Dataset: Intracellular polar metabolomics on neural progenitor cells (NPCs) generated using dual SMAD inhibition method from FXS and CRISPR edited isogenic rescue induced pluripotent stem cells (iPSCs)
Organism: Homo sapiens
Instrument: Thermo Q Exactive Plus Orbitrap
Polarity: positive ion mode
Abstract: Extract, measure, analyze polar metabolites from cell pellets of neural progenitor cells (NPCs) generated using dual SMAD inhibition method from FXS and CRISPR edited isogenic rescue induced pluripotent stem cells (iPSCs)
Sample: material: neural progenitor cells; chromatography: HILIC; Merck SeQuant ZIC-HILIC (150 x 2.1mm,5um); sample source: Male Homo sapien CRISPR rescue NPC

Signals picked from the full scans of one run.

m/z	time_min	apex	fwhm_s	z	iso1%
206.081	0.15	5.6e4	6	-	-
189.066	0.15	5.0e4	7	-	-
232.108	0.15	4.2e4	12	-	-
200.139	0.17	3.5e4	13	-	-
136.067	0.22	7.6e4	17	-	-
228.134	0.22	5.0e4	9	-	-
235.107	0.22	4.8e4	14	-	-
143.034	0.22	3.8e4	10	-	-
181.133	0.22	3.7e4	14	-	-
122.085	0.22	3.5e4	14	-	-
112.087	0.24	7.1e5	16	-	-
585.287	0.24	5.2e4	12	-	-
205.108	0.24	5.0e4	32	-	-
186.112	0.24	4.4e4	9	-	-
476.306	0.24	3.9e4	17	-	-
424.362	0.24	3.7e4	13	-	-
240.113	0.27	5.6e4	16	-	-
123.067	0.27	5.4e4	27	-	-
215.081	0.29	4.4e4	12	-	-
416.373	0.29	3.6e4	13	-	-
157.061	0.29	3.6e4	13	-	-
150.077	0.31	3.4e5	22	-	-
205.064	0.31	4.5e4	16	-	-
209.013	0.36	4.5e4	12	-	-
133.079	0.36	3.8e4	12	-	-
208.022	0.39	1.1e5	13	-	-
453.209	0.39	7.6e4	26	-	-
82.066	0.39	6.1e4	22	-	-
157.045	0.39	5.7e4	10	-	-
175.108	0.41	6.2e4	35	-	-
203.121	0.41	4.7e4	26	-	-
161.128	0.41	4.7e4	14	-	-
234.185	0.41	4.5e4	12	-	-
139.988	0.41	3.7e4	16	-	-
136.067	0.44	7.7e4	17	-	-
233.078	0.44	4.9e4	12	-	-
233.092	0.44	4.6e4	27	-	-
174.112	0.44	4.5e4	12	-	-
234.038	0.44	4.0e4	16	-	-
223.165	0.46	4.1e4	14	-	-
91.055	0.48	2.5e5	23	-	-
228.134	0.48	4.5e4	13	-	-
172.133	0.48	4.0e4	7	-	-
208.083	0.48	3.8e4	13	-	-
189.066	0.51	5.0e4	46	-	-
100.040	0.51	4.6e4	25	-	-
118.092	0.51	4.5e4	29	-	-
97.040	0.53	5.3e4	26	-	-
239.211	0.53	4.6e4	17	-	-
138.066	0.56	5.5e5	6	-	-
139.050	0.56	5.1e5	6	-	-
215.102	0.56	3.8e5	6	-	-
229.118	0.56	3.4e5	6	-	-
154.072	0.56	2.2e5	7	-	-
206.102	0.56	1.8e5	6	-	-
203.139	0.56	1.2e5	17	-	-
241.118	0.56	7.2e4	14	-	-
174.076	0.56	5.6e4	9	-	-
206.081	0.56	5.1e4	16	-	-
237.123	0.56	5.0e4	14	-	-
195.076	0.56	4.6e4	23	-	-
236.103	0.56	4.4e4	13	-	-
388.341	0.58	4.9e4	40	-	-
223.064	0.58	4.0e4	10	-	-
193.155	0.58	3.9e4	7	-	-
208.022	0.60	1.4e5	16	-	-
247.051	0.60	1.4e5	9	-	-
300.201	0.60	5.1e4	27	-	-
184.181	0.60	3.8e4	10	-	-
270.109	0.63	5.3e4	30	-	-
251.248	0.65	4.9e4	43	-	-
199.083	0.65	4.5e4	13	-	-
340.393	0.65	4.0e4	12	-	-
97.029	0.65	3.7e4	19	-	-
150.077	0.68	3.6e5	9	-	-
118.082	0.68	1.2e5	40	-	-
432.280	0.68	4.9e4	22	-	-
156.065	0.68	4.8e4	10	-	-
163.133	0.68	4.7e4	29	-	-
165.077	0.68	4.6e4	20	-	-
236.164	0.68	4.1e4	7	-	-
136.067	0.70	6.6e4	25	-	-
259.190	0.70	5.4e4	87	-	-
152.022	0.70	4.2e4	23	-	-
168.066	0.72	1.2e5	30	-	-
130.154	0.72	8.0e4	26	-	-
353.145	0.72	5.5e4	20	-	-
215.157	0.72	5.3e4	16	-	-
277.104	0.72	5.2e4	36	-	-
585.288	0.72	4.7e4	30	-	-
224.103	0.72	4.0e4	16	-	-
104.037	0.72	4.0e4	9	-	-
200.139	0.72	3.8e4	12	-	-
284.196	0.77	5.3e4	12	-	-
128.107	0.77	4.5e4	17	-	-
127.087	0.80	5.8e5	51	1	8
122.096	0.80	7.4e4	74	-	-
240.109	0.80	7.3e4	48	-	-
178.129	0.80	6.9e4	29	-	-
174.112	0.80	4.7e4	17	-	-
